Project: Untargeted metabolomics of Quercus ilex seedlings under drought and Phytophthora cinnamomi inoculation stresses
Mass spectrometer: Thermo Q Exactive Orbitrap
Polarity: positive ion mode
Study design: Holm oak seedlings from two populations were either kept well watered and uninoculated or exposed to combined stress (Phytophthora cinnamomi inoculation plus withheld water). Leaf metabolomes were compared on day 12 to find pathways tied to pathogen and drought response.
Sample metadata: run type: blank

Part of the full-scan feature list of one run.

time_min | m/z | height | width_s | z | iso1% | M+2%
6.75 | 237.1714 | 4.0e5 | 35 | - | - | -
6.78 | 195.0988 | 3.1e5 | 7 | - | - | -
6.79 | 162.9914 | 2.3e6 | 21 | - | - | -
6.79 | 155.1064 | 5.8e5 | 475 | - | - | -
6.82 | 327.1774 | 3.6e5 | 6 | - | - | -
6.83 | 102.9700 | 1.6e6 | 2 | - | - | -
6.83 | 241.0290 | 1.3e6 | 4 | 1 | 12 | -
6.83 | 219.0471 | 1.0e6 | 4 | - | - | -
6.89 | 251.9089 | 2.4e5 | 230 | - | - | -
6.90 | 118.9821 | 2.1e5 | 40 | - | - | -
6.91 | 139.0543 | 1.8e6 | 309 | - | - | -
6.91 | 181.1223 | 2.2e5 | 10 | - | - | -
6.93 | 153.0542 | 3.0e5 | 1 | - | - | -
6.96 | 153.0543 | 3.2e5 | 2 | - | - | -
6.96 | 489.2637 | 3.2e5 | 4 | - | - | -
6.98 | 193.1194 | 3.5e5 | 5 | - | - | -
6.98 | 231.1587 | 2.9e5 | 4 | - | - | -
6.99 | 97.1010 | 6.1e5 | 34 | - | - | -
6.99 | 225.1092 | 5.5e5 | 4 | - | - | -
6.99 | 153.0543 | 3.2e5 | 3 | - | - | -
7.01 | 227.1248 | 6.8e5 | 3 | - | - | -
7.01 | 205.1431 | 2.2e5 | 2 | - | - | -
7.04 | 102.9700 | 1.7e6 | 4 | - | - | -
7.05 | 109.0645 | 2.6e5 | 4 | - | - | -
7.06 | 153.0543 | 3.5e5 | 4 | - | - | -
7.06 | 177.0879 | 2.2e5 | 3 | - | - | -
7.09 | 229.1405 | 2.3e5 | 4 | - | - | -
7.10 | 127.0751 | 2.9e5 | 29 | - | - | -
7.12 | 109.0646 | 2.9e5 | 5 | - | - | -
7.12 | 153.0543 | 3.2e5 | 3 | - | - | -
7.13 | 102.9700 | 1.6e6 | 6 | - | - | -
7.14 | 153.0543 | 3.0e5 | 4 | - | - | -
7.14 | 115.1116 | 2.8e5 | 38 | - | - | -
7.15 | 217.1195 | 2.1e6 | 3 | 1 | 13 | -
7.15 | 159.1165 | 9.3e5 | 3 | - | - | -
7.17 | 102.9700 | 1.6e6 | 2 | - | - | -
7.20 | 225.1092 | 7.1e5 | 4 | - | - | -
7.20 | 217.1431 | 4.1e5 | 4 | - | - | -
7.20 | 203.1275 | 3.1e5 | 4 | - | - | -
7.20 | 109.0646 | 2.5e5 | 4 | - | - | -
